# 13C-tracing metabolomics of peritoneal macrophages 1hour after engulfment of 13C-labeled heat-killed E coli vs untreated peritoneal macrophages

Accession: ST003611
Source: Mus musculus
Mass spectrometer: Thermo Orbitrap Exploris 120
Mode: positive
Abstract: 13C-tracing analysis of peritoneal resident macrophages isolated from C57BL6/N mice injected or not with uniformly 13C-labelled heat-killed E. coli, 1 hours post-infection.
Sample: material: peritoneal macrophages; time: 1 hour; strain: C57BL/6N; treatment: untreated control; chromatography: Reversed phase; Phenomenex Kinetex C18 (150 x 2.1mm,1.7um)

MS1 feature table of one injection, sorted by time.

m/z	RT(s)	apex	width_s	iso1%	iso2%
769.053	143	7.7e4	10	-	-
396.332	143	9.7e5	1	20	-
352.306	143	8.1e5	2	19	-
335.279	143	4.2e5	2	-	-
692.459	143	3.0e5	1	36	-
380.337	143	2.4e5	1	-	-
424.363	143	2.0e5	1	-	-
610.185	143	1.6e5	5	-	-
379.305	143	1.3e5	1	-	-
526.839	143	9.4e4	1	-	-
308.280	144	4.0e5	2	-	-
336.311	144	2.2e5	1	-	-
619.862	144	1.6e5	2	84	-
504.826	144	1.5e5	2	-	-
697.414	144	1.4e5	1	-	-
617.385	144	1.1e5	1	78	-
339.208	144	1.0e5	1	-	-
361.190	144	9.8e4	1	-	-
782.061	144	8.2e4	9	-	-
838.559	144	6.6e4	22	-	-
291.253	144	4.6e5	2	17	-
653.388	144	1.7e5	1	-	-
597.849	144	1.7e5	2	65	-
831.572	144	1.2e5	11	-	-
595.371	144	1.1e5	1	-	-
502.348	144	9.4e4	1	-	-
571.429	144	4.6e5	3	65	-
648.432	144	4.2e5	1	33	-
321.167	144	2.7e5	1	-	-
343.148	144	2.6e5	1	-	-
269.209	144	2.1e5	1	-	-
482.813	144	1.9e5	1	55	-
111.522	144	1.6e5	2	-	-
575.836	144	1.3e5	1	-	-
468.102	144	1.3e5	5	-	-
816.589	144	1.3e5	11	-	-
798.542	144	1.0e5	11	-	-
600.327	144	7.4e4	1	-	-
828.553	144	7.2e4	9	-	-
773.529	144	7.1e4	9	-	-
